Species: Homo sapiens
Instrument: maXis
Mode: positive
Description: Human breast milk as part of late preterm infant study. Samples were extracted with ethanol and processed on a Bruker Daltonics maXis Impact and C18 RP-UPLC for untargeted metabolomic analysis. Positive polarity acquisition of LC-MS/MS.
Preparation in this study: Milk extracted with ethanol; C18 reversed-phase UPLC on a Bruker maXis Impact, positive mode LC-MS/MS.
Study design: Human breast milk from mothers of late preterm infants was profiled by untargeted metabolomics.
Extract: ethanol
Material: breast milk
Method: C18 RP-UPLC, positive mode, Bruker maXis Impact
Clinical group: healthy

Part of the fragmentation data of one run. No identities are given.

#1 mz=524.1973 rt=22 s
1) 119.0470	34
2) 123.0424	100
3) 136.0747	762
4) 137.0784	80
5) 145.0499	21
6) 147.0432	99
7) 163.0612	21
8) 165.0536	888
9) 166.0562	109
10) 182.0802	999
11) 183.0833	113

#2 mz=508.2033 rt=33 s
1) 120.0805	919
2) 121.0854	68
3) 131.0478	30
4) 145.0505	38
5) 149.0561	103
6) 163.0536	23
7) 166.0845	999
8) 167.0891	103
9) 261.0303	38
10) 279.0315	39
11) 365.1071	76

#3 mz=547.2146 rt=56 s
1) 143.0657	24
2) 146.0591	89
3) 159.0926	41
4) 188.0694	999
5) 189.0726	128
6) 205.0970	229
7) 365.1051	79

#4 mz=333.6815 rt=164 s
1) 72.0812	55
2) 86.0958	47
3) 110.0706	999
4) 111.0738	72
5) 118.0840	125
6) 127.0482	87
7) 159.1115	67
8) 162.0664	66
9) 165.0762	106
10) 190.0609	61
11) 205.1149	91
12) 207.0864	689
13) 224.1135	127
14) 235.0834	249
15) 252.1083	679
16) 253.1023	45
17) 331.1526	118
18) 332.1379	50

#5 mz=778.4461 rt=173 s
1) 101.0699	54
2) 197.1259	53
3) 226.1182	254
4) 244.1276	625
5) 245.1290	95
6) 307.1750	75
7) 310.2123	52
8) 325.1871	216
9) 339.2028	71
10) 422.2398	130
11) 436.2563	153
12) 437.2540	62
13) 454.2681	242
14) 507.3290	159
15) 535.3245	577
16) 536.3280	163
17) 679.3799	67
18) 778.4459	999

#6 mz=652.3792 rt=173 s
1) 86.0961	57
2) 212.0958	57
3) 215.1381	159
4) 216.1399	51
5) 226.1177	56
6) 268.1408	62
7) 311.1790	46
8) 322.1483	98
9) 410.2516	89
10) 529.3010	70
11) 553.3166	66
12) 554.3164	45
13) 652.3781	999

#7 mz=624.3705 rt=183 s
1) 86.0961	44
2) 208.1073	108
3) 209.0923	64
4) 215.1384	346
5) 286.1763	43
6) 294.1804	139
7) 321.1914	65
8) 322.1763	109
9) 339.2016	104
10) 365.2188	45
11) 392.2292	160
12) 393.2178	74
13) 410.2398	116
14) 540.0064	93
15) 606.3617	206
16) 607.3634	76
17) 622.0294	999
18) 624.3717	123

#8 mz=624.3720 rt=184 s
1) 208.1070	73
2) 209.0917	42
3) 215.1379	211
4) 286.1748	29
5) 294.1804	90
6) 321.1928	40
7) 322.1757	77
8) 339.2027	74
9) 392.2281	95
10) 393.2177	41
11) 410.2408	66
12) 477.9893	43
13) 540.0058	91
14) 558.0159	33
15) 606.3614	113
16) 607.3632	44
17) 622.0291	999
18) 624.3721	65

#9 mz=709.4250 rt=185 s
1) 183.1485	257
2) 187.1068	338
3) 211.1433	543
4) 282.1806	340
5) 297.1540	174
6) 298.1411	123
7) 299.2060	95
8) 324.2278	287
9) 367.2691	120
10) 395.2646	432
11) 396.2660	96
12) 410.2393	461
13) 411.2417	108
14) 412.2920	325
15) 495.3291	182
16) 523.3235	973
17) 524.3276	284
18) 709.4249	999

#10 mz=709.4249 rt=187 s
1) 183.1484	348
2) 187.1063	343
3) 211.1438	677
4) 282.1802	379
5) 297.1546	181
6) 298.1404	142
7) 299.2081	109
8) 324.2282	296
9) 367.2719	113
10) 395.2650	459
11) 396.2702	115
12) 410.2395	538
13) 411.2415	116
14) 412.2915	393
15) 495.3284	156
16) 523.3240	979
17) 524.3269	314
18) 709.4255	999

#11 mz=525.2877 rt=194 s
1) 70.0669	37
2) 110.0700	116
3) 118.0850	49
4) 171.1082	27
5) 195.1138	42
6) 281.1804	70
7) 281.6868	28
8) 295.1820	53
9) 296.1540	57
10) 330.6967	35
11) 365.1932	36
12) 367.2336	40
13) 394.7213	29
14) 395.2312	26
15) 406.7033	42
16) 462.2851	30
17) 509.3176	33
18) 525.2888	999

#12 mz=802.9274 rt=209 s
1) 183.1500	68
2) 198.1252	93
3) 215.1378	78
4) 217.1171	128
5) 226.1174	396
6) 227.1228	57
7) 243.1343	197
8) 248.1211	82
9) 327.1641	77
10) 331.1595	93
11) 345.1770	999
12) 346.1815	136
13) 356.2177	142
14) 357.2235	68
15) 436.2568	77
16) 470.2450	67
17) 583.3470	78
18) 709.3411	68
